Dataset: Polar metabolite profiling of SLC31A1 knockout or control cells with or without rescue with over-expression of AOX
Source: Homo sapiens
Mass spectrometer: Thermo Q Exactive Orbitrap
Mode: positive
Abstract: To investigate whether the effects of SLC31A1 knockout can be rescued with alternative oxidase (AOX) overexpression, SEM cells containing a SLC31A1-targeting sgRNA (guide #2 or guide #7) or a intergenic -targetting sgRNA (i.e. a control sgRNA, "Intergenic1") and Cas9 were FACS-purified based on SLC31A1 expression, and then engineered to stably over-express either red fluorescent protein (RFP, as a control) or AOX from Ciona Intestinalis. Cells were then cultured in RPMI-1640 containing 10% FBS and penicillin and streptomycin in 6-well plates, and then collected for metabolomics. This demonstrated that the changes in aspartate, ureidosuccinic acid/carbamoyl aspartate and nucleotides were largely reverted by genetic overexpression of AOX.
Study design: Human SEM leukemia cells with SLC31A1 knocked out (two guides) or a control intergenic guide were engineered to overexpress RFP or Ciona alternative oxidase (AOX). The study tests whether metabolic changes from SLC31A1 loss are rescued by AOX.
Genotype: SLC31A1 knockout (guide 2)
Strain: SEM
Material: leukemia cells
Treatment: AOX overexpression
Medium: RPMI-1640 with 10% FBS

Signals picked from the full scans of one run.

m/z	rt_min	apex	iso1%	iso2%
535.091	5.32	3.4e4	-	-
308.097	5.32	2.6e4	-	-
138.116	5.35	3.7e5	-	-
215.055	5.35	1.4e5	-	-
288.107	5.35	8.7e4	-	-
112.039	5.35	8.3e4	-	-
285.107	5.35	7.4e4	-	-
560.043	5.35	7.2e4	-	-
217.071	5.35	6.7e4	-	-
323.086	5.35	5.1e4	-	-
317.097	5.35	4.4e4	-	-
314.134	5.35	3.5e4	-	-
227.066	5.35	3.3e4	-	-
156.085	5.35	3.0e4	-	-
132.142	5.35	3.0e4	-	-
386.119	5.35	2.7e4	-	-
402.095	5.37	6.7e4	-	-
240.142	5.37	5.1e4	-	-
103.039	5.37	4.9e4	-	-
230.175	5.37	3.8e4	-	-
158.045	5.40	1.4e5	-	-
286.091	5.40	1.3e5	-	-
366.074	5.40	1.0e5	-	-
190.082	5.40	4.8e4	-	-
277.091	5.40	4.6e4	-	-
198.076	5.40	4.2e4	-	-
385.087	5.40	4.1e4	-	-
629.991	5.40	3.9e4	-	-
207.106	5.40	3.5e4	-	-
552.019	5.40	3.3e4	-	-
294.226	5.40	3.3e4	-	-
271.093	5.40	2.8e4	-	-
127.061	5.42	2.3e5	-	-
459.069	5.42	1.1e5	-	-
256.093	5.42	1.0e5	-	-
200.055	5.42	7.0e4	-	-
182.067	5.42	6.8e4	-	-
329.086	5.42	5.4e4	-	-
251.095	5.42	4.2e4	-	-
762.587	5.42	3.8e4	-	-
